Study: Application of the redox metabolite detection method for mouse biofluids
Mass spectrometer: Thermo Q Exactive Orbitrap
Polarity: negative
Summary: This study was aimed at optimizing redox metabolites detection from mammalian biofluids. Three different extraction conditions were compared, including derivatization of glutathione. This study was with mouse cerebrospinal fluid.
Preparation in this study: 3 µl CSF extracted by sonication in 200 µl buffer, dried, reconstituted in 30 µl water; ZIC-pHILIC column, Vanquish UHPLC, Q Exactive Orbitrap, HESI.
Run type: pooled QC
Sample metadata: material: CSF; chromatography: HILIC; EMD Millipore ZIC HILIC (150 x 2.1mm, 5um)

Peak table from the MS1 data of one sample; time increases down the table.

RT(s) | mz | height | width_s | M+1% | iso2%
186 | 183.984 | 4.3e4 | 17 | - | -
186 | 166.985 | 4.3e4 | 35 | - | -
186 | 220.147 | 3.9e4 | 10 | - | -
187 | 121.030 | 5.9e5 | 31 | - | -
187 | 150.002 | 2.6e5 | 71 | - | -
187 | 122.995 | 2.0e5 | 68 | - | -
187 | 122.007 | 1.9e5 | 69 | - | -
187 | 124.994 | 1.7e5 | 9 | - | -
187 | 179.000 | 1.5e5 | 27 | - | -
187 | 178.985 | 1.3e5 | 15 | - | -
187 | 291.983 | 8.1e4 | 17 | - | -
187 | 449.970 | 6.3e4 | 11 | - | -
187 | 292.975 | 6.0e4 | 14 | - | -
187 | 135.002 | 5.7e4 | 8 | - | -
187 | 287.998 | 4.6e4 | 11 | - | -
187 | 115.004 | 4.0e4 | 21 | - | -
187 | 169.087 | 3.7e4 | 6 | - | -
187 | 393.990 | 3.5e4 | 5 | - | -
188 | 223.985 | 4.5e5 | 42 | - | -
189 | 161.989 | 5.0e5 | 73 | - | -
189 | 224.978 | 2.8e5 | 39 | - | -
189 | 151.963 | 2.7e5 | 24 | - | -
189 | 174.041 | 2.4e5 | 18 | - | -
189 | 461.908 | 1.9e5 | 16 | - | -
189 | 480.892 | 1.2e5 | 15 | - | -
189 | 205.035 | 9.6e4 | 36 | - | -
189 | 259.046 | 9.4e4 | 6 | - | -
189 | 490.882 | 8.6e4 | 8 | - | -
189 | 220.019 | 6.9e4 | 10 | - | -
189 | 161.046 | 5.6e4 | 15 | - | -
189 | 97.983 | 4.7e4 | 51 | - | -
189 | 243.015 | 4.6e4 | 9 | - | -
189 | 199.982 | 4.5e4 | 15 | - | -
189 | 322.908 | 3.9e4 | 3 | - | -
189 | 194.082 | 3.5e4 | 8 | - | -
189 | 482.887 | 3.4e4 | 6 | - | -
190 | 129.019 | 4.9e5 | 12 | 10 | -
190 | 117.056 | 1.8e5 | 18 | - | -
190 | 223.980 | 4.4e4 | 6 | - | -
192 | 152.971 | 3.8e5 | 24 | - | -
